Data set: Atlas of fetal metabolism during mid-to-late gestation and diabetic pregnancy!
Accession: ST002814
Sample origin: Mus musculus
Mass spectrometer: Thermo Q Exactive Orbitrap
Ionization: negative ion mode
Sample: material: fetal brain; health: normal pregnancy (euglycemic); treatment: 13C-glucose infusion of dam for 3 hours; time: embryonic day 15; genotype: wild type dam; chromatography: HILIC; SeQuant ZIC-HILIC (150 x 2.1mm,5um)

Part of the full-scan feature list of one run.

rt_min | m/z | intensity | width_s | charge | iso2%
6.25 | 201.1234 | 2.8e4 | 15 | - | -
6.25 | 287.1814 | 2.6e4 | 15 | - | -
6.25 | 206.1020 | 2.6e4 | 15 | - | -
6.25 | 224.9981 | 2.6e4 | 19 | - | -
6.25 | 209.0655 | 2.5e4 | 15 | - | -
6.25 | 343.1137 | 1.7e4 | 12 | - | -
6.25 | 291.0646 | 1.6e4 | 15 | - | -
6.25 | 168.0572 | 1.6e4 | 15 | - | -
6.25 | 74.9923 | 1.5e4 | 38 | - | -
6.25 | 97.0256 | 1.4e4 | 12 | - | -
6.25 | 100.0025 | 1.4e4 | 19 | - | -
6.30 | 90.9699 | 5.3e4 | 147 | - | -
6.30 | 154.0165 | 4.9e4 | 19 | - | -
6.30 | 383.2024 | 4.6e4 | 19 | - | -
6.30 | 178.1073 | 4.1e4 | 22 | - | -
6.30 | 195.0737 | 3.7e4 | 15 | - | -
6.30 | 173.0810 | 3.5e4 | 25 | - | -
6.30 | 403.0271 | 3.3e4 | 19 | - | -
6.30 | 345.1028 | 3.1e4 | 19 | - | -
6.30 | 161.0554 | 2.9e4 | 22 | - | -
6.30 | 325.0401 | 2.8e4 | 28 | - | -
6.30 | 96.9833 | 2.7e4 | 142 | - | -
6.30 | 334.1975 | 2.5e4 | 12 | - | -
6.35 | 174.0394 | 8.6e4 | 41 | - | -
6.35 | 437.0686 | 6.7e4 | 22 | - | -
6.35 | 303.0574 | 6.2e4 | 22 | - | -
6.35 | 116.0338 | 5.8e4 | 35 | - | -
6.35 | 335.0491 | 5.2e4 | 13 | - | -
6.35 | 197.0210 | 4.5e4 | 22 | - | -
6.35 | 267.0245 | 4.3e4 | 13 | - | -
6.35 | 315.0921 | 3.1e4 | 16 | - | -
6.35 | 406.1472 | 2.9e4 | 13 | - | -
6.35 | 158.0445 | 2.4e4 | 16 | - | -
6.35 | 182.9799 | 2.2e4 | 38 | - | -
6.35 | 236.0766 | 2.0e4 | 22 | - | -
6.35 | 160.9479 | 1.8e4 | 19 | - | -
6.35 | 290.0678 | 1.5e4 | 12 | - | -
6.35 | 134.9597 | 1.3e4 | 25 | - | -
6.40 | 140.9178 | 1.1e5 | 19 | - | -
6.40 | 142.9158 | 1.0e5 | 19 | - | -
6.40 | 323.0780 | 2.7e4 | 16 | - | -
6.40 | 413.0700 | 2.1e4 | 13 | - | -
6.46 | 80.9153 | 2.3e5 | 29 | - | -
6.46 | 78.9174 | 2.0e5 | 29 | - | -
6.46 | 307.0662 | 1.5e5 | 32 | 1 | -
6.46 | 359.0470 | 1.0e5 | 26 | - | -
6.46 | 254.9324 | 9.9e4 | 26 | - | -
6.46 | 252.9346 | 9.0e4 | 26 | - | -
6.46 | 377.0574 | 3.8e4 | 29 | - | -
6.46 | 206.7879 | 3.4e4 | 13 | - | -
6.46 | 256.0586 | 2.9e4 | 13 | - | -
6.46 | 209.0692 | 2.7e4 | 13 | - | -
6.46 | 252.0538 | 2.7e4 | 22 | - | -
6.46 | 333.0678 | 2.3e4 | 13 | - | -
6.46 | 357.0316 | 2.0e4 | 13 | - | -
6.51 | 115.0021 | 1.3e5 | 22 | - | -
6.51 | 205.0365 | 1.3e5 | 19 | - | -
6.51 | 252.8832 | 1.3e5 | 29 | - | -
6.51 | 146.0808 | 1.1e5 | 22 | - | -
6.51 | 411.0812 | 9.9e4 | 23 | - | -
6.51 | 269.9612 | 9.2e4 | 26 | - | -
6.51 | 198.0703 | 9.1e4 | 19 | - | -
6.51 | 271.9592 | 8.5e4 | 26 | - | -
6.51 | 258.9815 | 8.3e4 | 19 | - | -
6.51 | 272.0536 | 8.1e4 | 26 | - | -
6.51 | 260.9795 | 7.5e4 | 19 | - | -
6.51 | 134.8932 | 7.4e4 | 32 | - | -
6.51 | 218.0420 | 6.8e4 | 26 | - | -
6.51 | 357.0663 | 6.7e4 | 41 | - | -
6.51 | 282.1186 | 5.6e4 | 29 | - | -
6.51 | 378.0957 | 4.3e4 | 23 | - | -
6.51 | 303.0010 | 3.8e4 | 16 | - | -
6.51 | 188.0664 | 3.7e4 | 23 | - | -
6.51 | 211.0823 | 3.1e4 | 26 | - | -
6.51 | 224.0116 | 3.1e4 | 16 | - | -
6.51 | 274.0506 | 3.1e4 | 19 | - | -
6.51 | 248.9444 | 2.9e4 | 13 | - | -
6.51 | 223.0490 | 2.4e4 | 16 | - | -
6.51 | 316.0028 | 2.2e4 | 13 | - | -
6.51 | 318.0005 | 2.0e4 | 13 | - | -
6.51 | 118.9503 | 1.6e4 | 13 | - | -
6.51 | 178.8139 | 1.5e4 | 16 | - | -
6.57 | 199.8038 | 2.2e5 | 19 | - | -
6.57 | 92.9265 | 1.5e5 | 19 | - | -
6.57 | 254.8812 | 1.4e5 | 29 | - | -
6.57 | 164.8347 | 1.2e5 | 16 | - | -
6.57 | 312.9074 | 9.3e4 | 16 | 1 | 36
6.57 | 330.9179 | 8.5e4 | 13 | - | -
6.57 | 226.9055 | 8.2e4 | 35 | - | -
6.57 | 96.9579 | 6.0e4 | 13 | - | -
6.57 | 196.0638 | 5.8e4 | 19 | - | -
6.57 | 201.8008 | 5.1e4 | 16 | - | -
6.57 | 96.9943 | 4.1e4 | 16 | - | -
6.57 | 268.9295 | 3.9e4 | 19 | - | -
6.57 | 227.0827 | 3.7e4 | 25 | - | -
6.57 | 270.9278 | 3.6e4 | 19 | - | -
6.57 | 218.9399 | 3.4e4 | 16 | - | -
6.57 | 257.8183 | 3.3e4 | 13 | - | -
6.57 | 96.9713 | 3.3e4 | 16 | - | -
6.57 | 170.8321 | 3.0e4 | 16 | - | -
6.57 | 254.6971 | 2.9e4 | 16 | - | -
6.57 | 330.0598 | 2.8e4 | 13 | - | -
6.57 | 220.0389 | 2.6e4 | 16 | - | -
6.57 | 330.8602 | 2.6e4 | 13 | - | -
6.57 | 219.0357 | 2.5e4 | 16 | - | -
6.57 | 160.0237 | 2.1e4 | 113 | - | -
6.62 | 94.9236 | 1.0e5 | 19 | - | -
6.62 | 227.0875 | 9.5e4 | 22 | - | -
6.62 | 132.8664 | 7.2e4 | 38 | - | -
6.62 | 96.9933 | 6.9e4 | 16 | - | -
6.62 | 239.1140 | 6.0e4 | 19 | - | -
6.62 | 165.0327 | 5.3e4 | 19 | - | -
6.62 | 342.0731 | 3.5e4 | 16 | - | -
6.62 | 403.5542 | 2.9e4 | 16 | - | -
6.62 | 332.8585 | 2.3e4 | 13 | - | -
6.62 | 179.8407 | 2.3e4 | 13 | - | -
6.62 | 283.0290 | 1.7e4 | 16 | - | -
6.67 | 260.9971 | 1.3e5 | 16 | - | -
6.67 | 262.9951 | 1.2e5 | 19 | - | -
6.67 | 221.0516 | 8.2e4 | 32 | - | -
6.67 | 304.0150 | 5.8e4 | 19 | - | -
6.67 | 96.9792 | 4.8e4 | 19 | - | -
6.67 | 306.0118 | 4.7e4 | 16 | - | -
6.67 | 134.8635 | 4.4e4 | 32 | - | -
6.67 | 358.1246 | 2.8e4 | 19 | - | -
6.67 | 246.9608 | 2.7e4 | 170 | - | -
6.67 | 289.0688 | 2.2e4 | 13 | - | -
6.73 | 290.0874 | 2.3e5 | 19 | - | -
6.73 | 286.9111 | 2.1e5 | 22 | - | -
6.73 | 185.0112 | 1.6e5 | 22 | - | -
6.73 | 326.0637 | 1.5e5 | 19 | - | -
6.73 | 225.0644 | 1.5e5 | 19 | - | -
6.73 | 118.0348 | 1.5e5 | 12 | - | -
6.73 | 220.0572 | 1.3e5 | 16 | - | -
6.73 | 209.9329 | 1.1e5 | 25 | - | -
6.73 | 118.0148 | 1.0e5 | 19 | - | -
6.73 | 372.9696 | 1.0e5 | 28 | - | -
6.73 | 226.9591 | 1.0e5 | 28 | - | -
6.73 | 288.9082 | 8.5e4 | 25 | - | -
6.73 | 285.0447 | 8.1e4 | 16 | - | -
6.73 | 227.0072 | 8.0e4 | 26 | - | -
6.73 | 418.1109 | 7.3e4 | 19 | - | -
6.73 | 245.0062 | 7.0e4 | 35 | - | -
6.73 | 226.9837 | 6.8e4 | 29 | - | -
6.73 | 364.9838 | 6.3e4 | 25 | - | -
6.73 | 118.0597 | 6.3e4 | 19 | - | -
6.73 | 381.0833 | 5.9e4 | 19 | - | -
6.73 | 232.9236 | 5.8e4 | 29 | - | -
6.73 | 211.9302 | 5.5e4 | 22 | - | -
6.73 | 132.0651 | 5.1e4 | 22 | - | -
6.73 | 382.9945 | 4.8e4 | 19 | - | -
6.73 | 280.1029 | 4.3e4 | 16 | - | -
6.73 | 390.9804 | 4.2e4 | 28 | - | -
6.73 | 176.0552 | 4.1e4 | 16 | - | -
6.73 | 222.0642 | 3.9e4 | 12 | - | -
6.73 | 325.0936 | 3.7e4 | 16 | - | -
6.73 | 288.9920 | 3.7e4 | 13 | - | -
6.73 | 269.0142 | 3.7e4 | 19 | - | -
6.73 | 366.0559 | 3.5e4 | 12 | - | -
6.73 | 187.0711 | 3.3e4 | 25 | - | -
6.73 | 287.9107 | 2.9e4 | 13 | - | -
6.73 | 228.9807 | 2.7e4 | 29 | - | -
6.73 | 212.9273 | 2.6e4 | 16 | - | -
6.73 | 267.0173 | 2.3e4 | 13 | - | -
6.73 | 226.9478 | 2.2e4 | 19 | - | -
6.73 | 184.9533 | 2.2e4 | 32 | - | -
6.78 | 118.0831 | 2.0e5 | 19 | - | -
6.78 | 247.0396 | 1.8e5 | 19 | - | -
6.78 | 87.0072 | 1.8e5 | 43 | - | -
6.78 | 187.0905 | 1.7e5 | 22 | - | -
6.78 | 308.1144 | 1.6e5 | 16 | - | -
6.78 | 305.0440 | 1.5e5 | 50 | - | -
6.78 | 178.0053 | 1.4e5 | 16 | - | -
6.78 | 118.0650 | 1.4e5 | 16 | - | -
6.78 | 144.0049 | 1.4e5 | 22 | - | -
6.78 | 112.9864 | 1.4e5 | 25 | - | -
6.78 | 195.0094 | 1.3e5 | 16 | - | -
6.78 | 244.0221 | 1.3e5 | 25 | - | -
6.78 | 118.0450 | 1.3e5 | 16 | - | -
6.78 | 195.0392 | 9.7e4 | 16 | - | -
6.78 | 300.0010 | 9.5e4 | 16 | - | -
6.78 | 344.0742 | 9.0e4 | 16 | - | -
6.78 | 148.0318 | 8.0e4 | 64 | - | -
6.78 | 274.1766 | 7.6e4 | 16 | - | -
6.78 | 249.0559 | 7.5e4 | 16 | - | -
6.78 | 371.1352 | 7.0e4 | 12 | - | -
6.78 | 318.0114 | 6.9e4 | 19 | - | -
6.78 | 363.0215 | 6.5e4 | 19 | - | -
6.78 | 321.0479 | 6.4e4 | 22 | - | -
6.78 | 311.1075 | 6.4e4 | 16 | - | -
6.78 | 306.1492 | 6.3e4 | 16 | - | -
6.78 | 248.0432 | 6.2e4 | 12 | - | -
6.78 | 184.0805 | 5.9e4 | 22 | - | -
6.78 | 246.0191 | 5.5e4 | 22 | - | -
6.78 | 344.1088 | 5.2e4 | 16 | - | -
6.78 | 319.0025 | 5.2e4 | 12 | - | -
6.78 | 329.1372 | 5.1e4 | 12 | - | -
6.78 | 373.0976 | 4.5e4 | 19 | - | -
6.78 | 313.0032 | 4.1e4 | 25 | - | -
6.78 | 191.0275 | 3.9e4 | 28 | - | -
